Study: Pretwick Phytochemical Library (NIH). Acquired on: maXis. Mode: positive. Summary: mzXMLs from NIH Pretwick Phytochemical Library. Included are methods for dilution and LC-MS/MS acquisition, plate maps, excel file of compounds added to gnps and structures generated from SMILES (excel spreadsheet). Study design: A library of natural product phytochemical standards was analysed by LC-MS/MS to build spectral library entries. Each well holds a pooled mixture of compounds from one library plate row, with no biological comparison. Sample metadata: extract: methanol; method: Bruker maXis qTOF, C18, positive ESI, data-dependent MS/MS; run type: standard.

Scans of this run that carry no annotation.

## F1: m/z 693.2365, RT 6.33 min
strong (>30%): 258.996 371.164 372.175 389.165 419.175 426.191 432.103 493.511 583.075 589.750

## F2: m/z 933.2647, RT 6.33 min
strong (>30%): 419.181 537.390 538.400
medium (5-30%): 190.923 321.398 420.180 421.176 537.462 539.381 539.420

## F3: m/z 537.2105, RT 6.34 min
strong (>30%): 162.984 218.077 260.273 369.206 370.195 385.180 386.164 389.181 403.191 534.110

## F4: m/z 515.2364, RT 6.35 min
strong (>30%): 143.017
medium (5-30%): 105.001 115.022 116.021 144.019 145.012 158.967 161.027 281.231 445.141

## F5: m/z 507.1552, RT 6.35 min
strong (>30%): 112.051 127.035 155.066 177.110 220.069 243.127 287.160 371.167 421.228 463.316

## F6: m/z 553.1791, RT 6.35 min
strong (>30%): 551.355
medium (5-30%): 133.087 135.002 142.053 155.068 259.118 271.160 274.140 425.224 551.288

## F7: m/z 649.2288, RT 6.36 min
strong (>30%): 135.004 159.012 189.088 219.096 228.943 239.140 288.095 375.799 636.169 646.061

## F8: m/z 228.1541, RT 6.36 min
strong (>30%): 100.071 105.072 128.059 131.002 133.099 153.046 155.057 156.067 170.078 178.961

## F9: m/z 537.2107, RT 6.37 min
strong (>30%): 101.965 253.015 298.686 369.212 403.180 420.372 443.399 461.249 476.322 535.693

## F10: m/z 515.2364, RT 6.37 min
strong (>30%): 104.999 115.023 143.018
medium (5-30%): 130.149 133.031 144.016 163.124 322.287 423.757 461.770

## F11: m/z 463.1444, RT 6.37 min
strong (>30%): 199.105 218.074 225.956 233.117 247.096 248.791 337.171 371.160 419.180 433.394

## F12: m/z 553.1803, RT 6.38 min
strong (>30%): 551.350
medium (5-30%): 186.086 199.088 243.120 287.166 288.152 425.508 433.502 465.254 479.258

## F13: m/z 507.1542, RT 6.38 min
strong (>30%): 184.120 195.001 292.911 304.149 313.029 327.694 329.053 371.144 460.151 505.342

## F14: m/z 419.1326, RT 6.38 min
strong (>30%): 127.045 157.103 293.134 295.150 306.869 309.332 313.085 333.168 334.160 369.433

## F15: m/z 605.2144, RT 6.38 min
strong (>30%): 132.989 142.162 214.092 244.876 265.951 373.157 537.399 539.400 557.839 602.358

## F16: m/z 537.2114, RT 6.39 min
strong (>30%): 138.995 144.932 146.962 216.986 234.997 339.152 348.834 392.474 467.928 495.475

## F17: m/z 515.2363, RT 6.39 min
strong (>30%): 115.020 143.015
medium (5-30%): 108.971 133.032 137.983 144.017 145.013 161.027 387.894 487.423

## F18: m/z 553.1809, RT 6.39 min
strong (>30%): 551.347
medium (5-30%): 142.055 158.964 188.076 283.046 315.202 446.161 470.234 474.334 523.095

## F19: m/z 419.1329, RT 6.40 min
strong (>30%): 102.042 107.973 112.051 148.940 158.939 160.958 196.123 334.171 381.193
medium (5-30%): 376.986

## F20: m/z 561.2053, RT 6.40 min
strong (>30%): 156.019 249.180 277.193 331.194 355.126 371.164 510.836 511.061 556.040 559.377

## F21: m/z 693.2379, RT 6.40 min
strong (>30%): 288.921 342.108 371.159 372.176 385.174 435.140 515.286 626.377 646.282 650.210

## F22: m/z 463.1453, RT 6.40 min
strong (>30%): 182.066 194.026 217.029 221.062 254.995 295.037 338.148 365.138 383.157 419.181

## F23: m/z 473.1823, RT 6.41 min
strong (>30%): 97.107 201.033 226.013 301.053 305.161 345.978 352.113 367.187 407.174 430.193

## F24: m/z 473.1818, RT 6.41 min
strong (>30%): 218.942 305.154 328.176 344.413 355.302 371.156 376.412 388.281 405.160 426.214

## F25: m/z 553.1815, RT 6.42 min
strong (>30%): 172.098 215.081 234.959 311.021 311.214 551.358
medium (5-30%): 313.187 446.859 474.334 487.357

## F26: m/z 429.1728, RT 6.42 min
strong (>30%): 113.064 130.926 149.092 158.962 216.982 234.987 311.293 312.294 324.323 426.338

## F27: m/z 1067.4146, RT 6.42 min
strong (>30%): 553.362
medium (5-30%): 200.920 313.182 385.174 405.180 439.133 494.810 511.281 554.377 556.384

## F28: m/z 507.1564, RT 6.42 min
strong (>30%): 149.022 172.066 175.029 233.029 247.170 325.248 373.164 419.193 503.351 505.337

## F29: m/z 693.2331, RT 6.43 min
strong (>30%): 142.931 144.978 220.101 269.964 337.186 339.147 371.163 385.186 497.257 537.388

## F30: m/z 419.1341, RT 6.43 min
strong (>30%): 112.051 135.020 136.926 139.152 355.028
medium (5-30%): 245.895

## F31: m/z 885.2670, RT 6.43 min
strong (>30%): 371.159 372.165 504.111 507.741 537.399
medium (5-30%): 197.972 288.924 335.959 367.915 538.408

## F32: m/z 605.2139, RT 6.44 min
strong (>30%): 178.919 223.007 287.149 331.908 486.079 535.168 537.403 538.396 539.393 593.492

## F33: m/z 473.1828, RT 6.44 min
strong (>30%): 115.959 156.958 213.124 297.209 302.066 349.191 426.334 433.137 459.327
medium (5-30%): 253.061

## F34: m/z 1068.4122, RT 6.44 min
strong (>30%): 553.364 554.376
medium (5-30%): 243.940 265.944 280.104 380.843 555.360 556.370 569.377 596.356

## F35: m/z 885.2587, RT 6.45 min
strong (>30%): 298.878 308.678 371.163 372.173 374.292 499.199 537.375 538.381
medium (5-30%): 152.163 403.187

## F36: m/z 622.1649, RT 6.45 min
strong (>30%): 171.941 240.960 241.962 242.960 411.144 412.145 537.396 538.399 539.407 619.444

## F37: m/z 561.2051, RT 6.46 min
strong (>30%): 283.911 326.366 355.119 371.161 402.873 405.477 463.543 478.457 492.940 506.093

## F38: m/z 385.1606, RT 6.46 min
strong (>30%): 131.995 162.150 176.100 197.158 217.109 253.025 258.109 324.331 379.807 382.336

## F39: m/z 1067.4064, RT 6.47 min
strong (>30%): 226.956 553.373 554.375 555.376
medium (5-30%): 161.024 312.888 313.177 371.162 537.395 864.971

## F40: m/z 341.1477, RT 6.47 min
strong (>30%): 124.000 167.990 193.094 198.976 240.230 263.093
medium (5-30%): 135.849 218.119

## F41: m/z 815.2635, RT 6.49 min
strong (>30%): 537.391 538.389
medium (5-30%): 133.984 135.004 245.048 297.245 298.232 301.138 428.844 539.414

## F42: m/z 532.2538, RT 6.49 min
strong (>30%): 105.000 121.058 129.983 143.014 144.016 154.925 216.979 351.154 489.200 530.394

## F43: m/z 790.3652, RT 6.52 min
strong (>30%): 537.392
medium (5-30%): 213.929 221.115 221.144 279.212 385.182 495.059 498.412 538.398 539.378

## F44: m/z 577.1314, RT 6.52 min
strong (>30%): 151.829 240.960 334.160 371.168 372.157 409.139 575.414
medium (5-30%): 191.077 405.224 575.376

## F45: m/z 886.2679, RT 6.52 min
strong (>30%): 371.165
medium (5-30%): 107.966 234.929 241.741 371.222 372.157 376.254 537.387 539.403 540.401

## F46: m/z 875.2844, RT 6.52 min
strong (>30%): 537.395 538.381 678.712
medium (5-30%): 135.004 155.056 179.964 359.097 359.143 365.161 365.306

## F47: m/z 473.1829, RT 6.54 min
strong (>30%): 107.970 123.084 175.074 180.921 232.010 246.068 349.161 364.853 369.253 468.057

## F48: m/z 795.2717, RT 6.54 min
strong (>30%): 125.095 240.956 282.073 372.147 373.153 458.151 507.137 518.689 537.274 539.408

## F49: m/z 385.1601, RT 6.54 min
strong (>30%): 120.066 139.075 192.966 198.979 244.061 252.304 324.320 325.320 340.216 352.203

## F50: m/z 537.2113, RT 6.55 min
strong (>30%): 162.977 369.206 371.199 397.279 408.706 412.743 451.411 468.837 477.000 484.961

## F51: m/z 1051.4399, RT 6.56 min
strong (>30%): 537.394 538.397
medium (5-30%): 539.398

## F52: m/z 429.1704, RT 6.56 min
strong (>30%): 158.964 233.084 286.240 311.302 312.297 313.293 316.720 363.213 395.164 411.963

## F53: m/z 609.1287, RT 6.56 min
strong (>30%): 126.886 129.990 250.055 426.375 537.404 539.364 543.214 559.411 586.916 606.430

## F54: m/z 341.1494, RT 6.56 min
strong (>30%): 118.004 123.113 126.956 161.107 162.969 212.123 216.988 303.233
medium (5-30%): 146.962 158.156

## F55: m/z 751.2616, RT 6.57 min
strong (>30%): 116.070 396.205 464.246 538.414 558.131 699.754 709.284 709.377 710.394 711.370

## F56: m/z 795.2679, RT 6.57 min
strong (>30%): 160.933 211.109 277.174 280.117 385.191 423.696 452.799 509.259 623.238 640.437

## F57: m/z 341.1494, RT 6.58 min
strong (>30%): 107.080 114.091 207.063 216.982 218.986 278.879 283.029

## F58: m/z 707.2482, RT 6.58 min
strong (>30%): 188.131 303.920 328.152 452.232 527.100 538.386 564.553 671.602 684.720 705.504

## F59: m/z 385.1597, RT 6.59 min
strong (>30%): 201.917 275.833 301.154 309.199 310.117 311.229 324.327 326.341 373.065 375.078

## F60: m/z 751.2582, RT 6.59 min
strong (>30%): 133.103 187.111 199.021 235.057 309.208 333.056 371.168 377.367 709.387 711.374

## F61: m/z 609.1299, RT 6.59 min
strong (>30%): 172.074 283.033 285.015 342.883 377.317 538.403 539.396 577.857 605.465 606.440

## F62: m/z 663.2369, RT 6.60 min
strong (>30%): 137.008 171.011 201.081 216.101 377.247 422.402 481.263 519.320 572.531 661.401

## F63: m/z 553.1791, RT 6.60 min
strong (>30%): 102.880 150.140 178.945 199.096 226.945 252.816 299.919 309.195 473.347 551.353

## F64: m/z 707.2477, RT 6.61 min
strong (>30%): 160.048 278.281 309.213 353.141 371.168 487.740 539.399 585.311 587.408 645.413

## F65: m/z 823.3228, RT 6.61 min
strong (>30%): 537.394 538.393
medium (5-30%): 216.921 305.094 305.149 306.960 308.126 311.263 537.159 539.391

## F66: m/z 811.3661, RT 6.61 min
strong (>30%): 537.391 538.394
medium (5-30%): 128.957 164.936 184.891 298.236 331.093 365.929 443.928 452.799

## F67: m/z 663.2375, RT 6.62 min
strong (>30%): 95.053 187.038 247.193 296.876 345.730 482.235 482.270 554.451 619.497 661.034

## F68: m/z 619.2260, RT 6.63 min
strong (>30%): 240.960 242.952 249.177 277.807 331.089 409.149 470.653 537.389 575.420 577.329

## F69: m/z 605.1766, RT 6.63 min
strong (>30%): 230.926 264.136 389.145 410.397 464.194 537.394 538.368 538.396
medium (5-30%): 128.948 216.915

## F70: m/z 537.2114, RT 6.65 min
strong (>30%): 109.102 175.206 180.985 236.837 255.001 326.995 369.206 480.423 486.233 535.348

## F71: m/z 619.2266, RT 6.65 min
strong (>30%): 142.944 240.956 242.956 410.154 411.140 412.141 421.144 537.388 577.339 610.283

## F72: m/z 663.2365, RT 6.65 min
strong (>30%): 137.012 184.886 265.954 325.888 328.956 373.192 500.708 538.396 574.218 661.137

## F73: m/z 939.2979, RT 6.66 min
strong (>30%): 425.214 537.390
medium (5-30%): 281.132 340.289 365.195 366.189 426.221 538.392 539.397 795.788

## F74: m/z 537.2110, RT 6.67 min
strong (>30%): 126.951 198.981 200.870 234.994 253.001 369.211 370.204 409.354 449.759 496.508

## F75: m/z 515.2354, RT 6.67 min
strong (>30%): 143.016
medium (5-30%): 115.021 119.016 133.033 144.014 145.013 153.068 161.030 162.035 513.445

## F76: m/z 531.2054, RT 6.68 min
strong (>30%): 115.017 133.085 143.019 349.176 350.166 385.159 391.903 517.525
medium (5-30%): 281.171 529.327

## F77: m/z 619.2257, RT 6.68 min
strong (>30%): 240.957 242.962 409.147 537.396 577.334
medium (5-30%): 168.942 236.007 537.325 567.831 579.331

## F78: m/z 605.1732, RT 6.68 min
strong (>30%): 537.396 538.390
medium (5-30%): 148.957 220.979 222.019 304.955 369.181 537.482 590.906 603.336

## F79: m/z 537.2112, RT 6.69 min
strong (>30%): 162.976 216.982 259.903 261.107 343.221 347.795 369.199 385.354 403.428 535.333

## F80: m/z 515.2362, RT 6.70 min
strong (>30%): 115.022 143.015
medium (5-30%): 107.970 119.014 133.029 137.997 144.018 145.015 161.023 364.180

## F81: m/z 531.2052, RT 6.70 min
strong (>30%): 143.012 234.995 242.927 349.182 429.277 494.023
medium (5-30%): 115.024 273.771 408.022 515.435

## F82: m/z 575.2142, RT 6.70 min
strong (>30%): 128.964 178.956 190.857 219.062 240.956 241.973 293.794 329.060 409.144 529.153

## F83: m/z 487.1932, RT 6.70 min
strong (>30%): 133.069 241.134 245.051 265.954 295.800 307.172 318.329 369.180 392.959 419.164

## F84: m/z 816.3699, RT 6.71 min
strong (>30%): 537.391 538.391
medium (5-30%): 199.096 251.242 276.875 302.242 446.132 453.510 538.537 539.389

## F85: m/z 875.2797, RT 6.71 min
strong (>30%): 361.173 537.392 538.393
medium (5-30%): 133.980 249.077 289.142 357.120 362.162 365.134 413.236

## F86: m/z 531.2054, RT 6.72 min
strong (>30%): 115.013 140.141 145.014 158.959 234.999 311.291 346.977 374.965 385.170 488.315

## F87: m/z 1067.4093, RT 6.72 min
strong (>30%): 553.362 554.369
medium (5-30%): 128.952 135.004 226.962 313.179 493.301 537.369 555.371 655.345

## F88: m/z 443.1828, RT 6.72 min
strong (>30%): 160.178 187.950 243.178 291.859 348.651 399.213 399.260 415.675 435.086 441.277

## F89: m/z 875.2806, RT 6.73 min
strong (>30%): 98.923 158.967 226.944 361.227 363.242 365.139 537.392 538.400 539.390
medium (5-30%): 247.869

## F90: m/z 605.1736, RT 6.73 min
strong (>30%): 169.922 239.296 245.156 360.241 415.180 459.224 532.481 537.395 538.404 539.377

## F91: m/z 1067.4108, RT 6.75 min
strong (>30%): 553.368 554.375 555.375
medium (5-30%): 219.758 227.199 379.178 386.190 537.386 540.776 556.367

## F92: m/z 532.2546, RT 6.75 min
strong (>30%): 108.146 115.020 143.018 161.034 162.964 219.072 234.992 257.084 330.199 461.283

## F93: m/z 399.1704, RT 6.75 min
strong (>30%): 184.894 250.965 252.844 278.185 283.268 311.298 312.304 333.920 361.220 385.936

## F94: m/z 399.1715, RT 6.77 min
strong (>30%): 107.089 112.032 112.988 136.114 186.899 203.871 223.079 281.758 283.254 296.286

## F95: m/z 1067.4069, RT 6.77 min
strong (>30%): 553.364 554.368
medium (5-30%): 303.868 437.885 485.794 491.077 538.406 552.975 555.364 556.354

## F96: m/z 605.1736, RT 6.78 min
strong (>30%): 537.390 538.393 539.396 603.414
medium (5-30%): 213.077 248.092 282.270 431.503 540.404 566.143

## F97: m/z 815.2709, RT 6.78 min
strong (>30%): 537.394 538.392
medium (5-30%): 123.946 135.004 302.147 451.504 498.808 539.383 539.416 813.487

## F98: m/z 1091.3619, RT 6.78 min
strong (>30%): 409.141 577.330 578.330 579.330
medium (5-30%): 242.956 385.173 401.152 411.138 418.937 502.915

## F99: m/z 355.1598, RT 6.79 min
strong (>30%): 109.104 125.915 144.076 152.974 170.891 200.855 324.115

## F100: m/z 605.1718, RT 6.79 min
strong (>30%): 239.093 302.025 537.388 538.389 548.841
medium (5-30%): 158.959 243.952 385.191 539.373 603.403

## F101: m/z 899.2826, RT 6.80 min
strong (>30%): 385.177 537.393 538.397
medium (5-30%): 121.100 191.027 239.870 372.173 386.185 389.267 897.642

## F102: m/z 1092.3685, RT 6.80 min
strong (>30%): 577.334
medium (5-30%): 240.954 242.957 306.294 409.152 537.380 578.335 579.325 580.330 684.683

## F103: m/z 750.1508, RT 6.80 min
strong (>30%): 331.142 386.202 695.377 709.372 710.367 710.414 711.389 713.402
medium (5-30%): 240.955 709.145

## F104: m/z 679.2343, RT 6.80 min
strong (>30%): 677.447
medium (5-30%): 201.140 293.088 369.207 404.748 524.453 527.886 537.401 631.448 635.822

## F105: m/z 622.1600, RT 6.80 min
strong (>30%): 240.956 242.956 244.951 247.211 411.313 537.380 537.390 538.389 579.327 619.433

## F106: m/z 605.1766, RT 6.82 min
strong (>30%): 537.390
medium (5-30%): 266.929 273.113 301.178 313.099 369.204 449.210 537.809 538.389 539.394

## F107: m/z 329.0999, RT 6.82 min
strong (>30%): 118.924 134.940 136.947 162.937 180.948 208.981 235.021 240.273 245.003 311.232

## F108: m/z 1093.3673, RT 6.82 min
strong (>30%): 577.330
medium (5-30%): 230.989 240.955 242.954 376.861 409.154 578.325 579.324 580.333 581.331

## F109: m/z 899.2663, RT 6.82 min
strong (>30%): 385.176 537.386 538.383
medium (5-30%): 172.205 226.948 386.184 387.164 389.247 510.036 897.678

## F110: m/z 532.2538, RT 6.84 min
strong (>30%): 115.030 134.035 143.016 187.049 216.933 237.867 385.176
medium (5-30%): 105.000 152.065 319.129

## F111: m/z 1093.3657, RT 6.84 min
strong (>30%): 577.331 578.338 579.328
medium (5-30%): 226.951 237.944 240.957 269.873 409.241 410.152 580.336

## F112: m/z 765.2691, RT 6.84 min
strong (>30%): 237.870 252.886 329.249 383.185 478.183 482.502 483.219 537.397 538.388 538.525

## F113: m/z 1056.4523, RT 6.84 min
strong (>30%): 537.393 538.398 539.398
medium (5-30%): 540.394
weak (<5%): 541.407

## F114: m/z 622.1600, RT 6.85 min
strong (>30%): 142.989 148.823 190.036 242.953 294.235 356.899 428.408 537.402 579.166 579.321

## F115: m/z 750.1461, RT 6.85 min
strong (>30%): 208.222 236.160 386.187 400.324 503.308 537.413 693.344 709.377 710.380 711.373

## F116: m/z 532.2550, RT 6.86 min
strong (>30%): 113.092 115.035 143.018 149.071 161.024 190.794 235.002 385.194 403.184 483.389

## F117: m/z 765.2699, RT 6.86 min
strong (>30%): 158.967 234.073 253.123 273.182 313.928 346.786 538.400 539.375 609.281 694.478

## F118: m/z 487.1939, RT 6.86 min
strong (>30%): 128.957 159.082 174.112 201.070 210.099 245.129 247.115 340.899 382.336 485.290
